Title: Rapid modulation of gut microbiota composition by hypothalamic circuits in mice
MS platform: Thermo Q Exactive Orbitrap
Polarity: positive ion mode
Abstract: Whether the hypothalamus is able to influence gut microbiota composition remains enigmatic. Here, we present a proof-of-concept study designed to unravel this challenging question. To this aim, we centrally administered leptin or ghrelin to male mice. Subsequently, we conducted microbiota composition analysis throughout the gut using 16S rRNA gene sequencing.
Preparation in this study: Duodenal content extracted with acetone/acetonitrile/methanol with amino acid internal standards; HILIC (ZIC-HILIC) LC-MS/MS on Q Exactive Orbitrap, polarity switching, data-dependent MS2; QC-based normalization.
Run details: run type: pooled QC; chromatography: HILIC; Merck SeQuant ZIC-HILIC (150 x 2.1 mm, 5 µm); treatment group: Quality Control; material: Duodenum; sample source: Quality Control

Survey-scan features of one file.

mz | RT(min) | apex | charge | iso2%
326.207 | 8.70 | 2.2e5 | - | -
729.590 | 8.70 | 2.2e5 | - | -
445.265 | 8.70 | 1.5e5 | - | -
246.133 | 8.70 | 1.4e5 | - | -
70.065 | 8.70 | 1.4e5 | - | -
787.665 | 8.70 | 1.3e5 | - | -
152.050 | 8.70 | 9.1e4 | - | -
195.088 | 8.70 | 6.7e4 | - | -
701.559 | 8.76 | 1.2e6 | - | -
173.128 | 8.76 | 8.8e5 | - | -
403.254 | 8.76 | 8.5e5 | 1 | -
83.058 | 8.76 | 7.5e5 | - | -
389.239 | 8.76 | 6.4e5 | 1 | -
717.590 | 8.76 | 5.4e5 | - | -
141.123 | 8.76 | 4.9e5 | - | -
132.060 | 8.76 | 4.8e5 | - | -
732.609 | 8.76 | 4.7e5 | - | -
312.191 | 8.76 | 4.3e5 | 1 | -
302.149 | 8.76 | 3.7e5 | - | -
359.228 | 8.76 | 3.7e5 | - | -
231.170 | 8.76 | 2.6e5 | - | -
102.066 | 8.76 | 2.1e5 | - | -
286.176 | 8.76 | 1.7e5 | - | -
130.050 | 8.76 | 1.4e5 | - | -
256.175 | 8.76 | 7.9e4 | - | -
472.313 | 8.76 | 7.5e4 | - | -
174.128 | 8.76 | 7.0e4 | - | -
86.024 | 8.76 | 6.7e4 | - | -
81.064 | 8.76 | 6.7e4 | - | -
161.092 | 8.81 | 1.2e6 | - | -
345.213 | 8.81 | 6.2e5 | - | -
318.202 | 8.81 | 6.0e5 | - | -
150.077 | 8.81 | 5.2e5 | - | -
134.117 | 8.81 | 4.5e5 | - | -
300.191 | 8.81 | 3.8e5 | - | -
184.072 | 8.81 | 3.2e5 | - | -
147.115 | 8.81 | 3.2e5 | - | -
87.044 | 8.81 | 1.5e5 | - | -
330.202 | 8.81 | 1.1e5 | - | -
388.254 | 8.81 | 1.0e5 | - | -
146.060 | 8.86 | 1.1e6 | - | -
130.109 | 8.86 | 6.5e5 | - | -
67.042 | 8.86 | 5.2e5 | - | -
442.266 | 8.86 | 3.3e5 | - | -
415.255 | 8.86 | 3.0e5 | - | -
560.308 | 8.86 | 2.7e5 | 1 | -
170.117 | 8.86 | 1.2e5 | - | -
69.045 | 8.86 | 1.2e5 | - | -
405.213 | 8.86 | 6.6e4 | - | -
480.344 | 8.92 | 1.0e6 | 1 | -
114.091 | 8.92 | 7.5e5 | - | -
60.045 | 8.92 | 4.4e5 | - | -
112.076 | 8.92 | 1.9e5 | - | -
391.201 | 8.92 | 1.6e5 | - | -
240.109 | 8.92 | 1.1e5 | - | -
91.058 | 8.92 | 6.1e4 | - | -
176.128 | 8.97 | 4.2e5 | - | -
417.234 | 8.97 | 3.0e5 | - | -
548.370 | 8.97 | 1.2e5 | - | -
182.048 | 8.97 | 1.1e5 | - | -
630.308 | 9.03 | 5.0e5 | - | -
60.058 | 9.03 | 4.8e5 | - | -
171.113 | 9.03 | 1.3e5 | - | -
510.355 | 9.08 | 1.3e6 | - | -
233.149 | 9.08 | 1.1e6 | - | -
154.097 | 9.08 | 5.7e5 | - | -
60.081 | 9.08 | 3.9e5 | - | -
508.340 | 9.08 | 2.8e5 | - | -
276.134 | 9.08 | 2.7e5 | - | -
659.339 | 9.08 | 1.5e5 | - | -
81.047 | 9.08 | 1.4e5 | - | -
476.306 | 9.08 | 9.5e4 | - | -
95.056 | 9.08 | 5.6e4 | - | -
518.324 | 9.14 | 1.3e6 | 1 | -
84.057 | 9.14 | 9.2e5 | 1 | -
177.043 | 9.14 | 6.6e5 | - | -
179.040 | 9.14 | 4.9e5 | - | -
83.040 | 9.14 | 3.4e5 | - | -
181.037 | 9.14 | 2.1e5 | - | -
433.266 | 9.14 | 1.9e5 | - | -
512.307 | 9.14 | 1.9e5 | - | -
713.065 | 9.14 | 1.7e5 | - | -
83.066 | 9.14 | 1.5e5 | - | -
711.069 | 9.14 | 1.4e5 | - | -
338.050 | 9.14 | 1.2e5 | - | -
715.064 | 9.14 | 1.2e5 | - | -
340.047 | 9.14 | 1.1e5 | - | -
106.052 | 9.14 | 1.0e5 | - | -
101.071 | 9.14 | 9.5e4 | - | -
83.069 | 9.14 | 5.4e4 | - | -
88.063 | 9.14 | 4.4e4 | - | -
104.053 | 9.19 | 7.1e5 | - | -
151.058 | 9.19 | 5.9e5 | - | -
109.063 | 9.19 | 4.5e5 | - | -
102.055 | 9.19 | 4.2e5 | - | -
157.071 | 9.19 | 3.5e5 | - | -
350.174 | 9.19 | 3.0e5 | - | -
151.055 | 9.19 | 2.9e5 | - | -
130.050 | 9.19 | 2.4e5 | - | -
147.076 | 9.19 | 2.0e5 | - | -
506.359 | 9.19 | 1.5e5 | - | -
175.144 | 9.19 | 8.3e4 | - | -
83.067 | 9.19 | 6.6e4 | - | -
267.134 | 9.24 | 1.3e6 | - | -
383.229 | 9.24 | 1.2e6 | 1 | -
274.176 | 9.24 | 8.1e5 | 1 | -
250.128 | 9.24 | 2.9e5 | - | -
168.065 | 9.24 | 2.5e5 | - | -
486.292 | 9.24 | 2.5e5 | - | -
130.061 | 9.24 | 1.5e5 | - | -
141.102 | 9.24 | 1.3e5 | - | -
172.956 | 9.24 | 9.8e4 | - | -
132.077 | 9.24 | 8.7e4 | - | -
218.138 | 9.24 | 8.3e4 | - | -
232.118 | 9.24 | 5.3e4 | - | -
170.092 | 9.24 | 4.3e4 | - | -
184.933 | 9.24 | 3.9e4 | - | -
282.279 | 9.24 | 3.8e4 | - | -
165.077 | 9.30 | 1.2e6 | - | -
286.176 | 9.30 | 8.1e5 | 1 | -
145.134 | 9.30 | 7.5e5 | - | -
198.097 | 9.30 | 7.2e5 | - | -
72.081 | 9.30 | 5.3e5 | - | -
297.144 | 9.30 | 5.3e5 | 1 | -
331.197 | 9.30 | 3.9e5 | - | -
144.121 | 9.30 | 3.8e5 | - | -
344.164 | 9.30 | 3.2e5 | - | -
371.228 | 9.30 | 3.1e5 | - | -
120.097 | 9.30 | 2.2e5 | - | -
352.186 | 9.30 | 2.0e5 | - | -
430.266 | 9.30 | 1.9e5 | - | -
489.271 | 9.30 | 1.8e5 | - | -
226.118 | 9.30 | 1.7e5 | - | -
470.297 | 9.30 | 1.7e5 | - | -
502.287 | 9.30 | 1.6e5 | - | -
136.097 | 9.30 | 1.6e5 | - | -
444.281 | 9.30 | 1.3e5 | - | -
213.983 | 9.30 | 1.3e5 | - | -
125.071 | 9.30 | 1.2e5 | - | -
184.985 | 9.30 | 1.1e5 | - | -
194.048 | 9.30 | 1.0e5 | - | -
508.276 | 9.30 | 9.3e4 | - | -
247.111 | 9.30 | 8.1e4 | - | -
579.350 | 9.30 | 7.7e4 | - | -
130.123 | 9.30 | 7.3e4 | - | -
132.065 | 9.30 | 6.6e4 | - | -
142.050 | 9.30 | 6.6e4 | - | -
84.044 | 9.30 | 6.5e4 | - | -
393.212 | 9.30 | 6.2e4 | - | -
167.082 | 9.30 | 5.8e4 | - | -
152.107 | 9.30 | 5.8e4 | - | -
68.050 | 9.30 | 5.5e4 | - | -
166.073 | 9.30 | 5.0e4 | - | -
181.072 | 9.30 | 4.9e4 | - | -
144.982 | 9.35 | 1.2e6 | - | -
202.119 | 9.35 | 1.1e6 | 1 | -
281.149 | 9.35 | 8.9e5 | - | -
182.985 | 9.35 | 8.8e5 | - | -
84.081 | 9.35 | 8.7e5 | - | -
104.071 | 9.35 | 8.4e5 | - | -
108.068 | 9.35 | 6.7e5 | - | -
146.980 | 9.35 | 6.2e5 | - | -
215.139 | 9.35 | 6.0e5 | 1 | -
88.076 | 9.35 | 4.9e5 | - | -
318.148 | 9.35 | 4.5e5 | - | -
88.039 | 9.35 | 4.3e5 | - | -
357.213 | 9.35 | 4.3e5 | 1 | -
147.113 | 9.35 | 4.2e5 | - | -
243.134 | 9.35 | 2.6e5 | - | -
401.239 | 9.35 | 2.3e5 | - | -
187.108 | 9.35 | 1.8e5 | - | -
140.082 | 9.35 | 1.8e5 | - | -
363.169 | 9.35 | 1.7e5 | - | -
182.081 | 9.35 | 1.6e5 | - | -
137.065 | 9.35 | 1.4e5 | - | -
197.001 | 9.35 | 1.3e5 | - | -
442.265 | 9.35 | 9.2e4 | - | -
173.092 | 9.35 | 9.1e4 | - | -
783.572 | 9.35 | 7.6e4 | 1 | -
75.055 | 9.35 | 5.8e4 | - | -
217.155 | 9.40 | 1.1e6 | - | -
167.048 | 9.40 | 7.8e5 | - | -
304.186 | 9.40 | 5.1e5 | 1 | -
477.282 | 9.40 | 4.3e5 | - | -
423.260 | 9.40 | 3.2e5 | - | -
138.068 | 9.40 | 1.7e5 | - | -
121.099 | 9.40 | 1.7e5 | - | -
143.081 | 9.40 | 1.3e5 | - | -
108.057 | 9.40 | 1.3e5 | - | -
180.102 | 9.40 | 8.1e4 | - | -
83.068 | 9.40 | 6.0e4 | - | -
324.290 | 9.40 | 5.1e4 | - | -
128.082 | 9.46 | 4.5e5 | - | -
434.206 | 9.46 | 4.1e5 | - | -
87.044 | 9.46 | 2.9e5 | - | -
111.055 | 9.46 | 2.1e5 | - | -
446.260 | 9.46 | 2.1e5 | - | -
117.102 | 9.46 | 1.3e5 | - | -
186.112 | 9.46 | 1.2e5 | - | -
160.097 | 9.46 | 9.5e4 | - | -
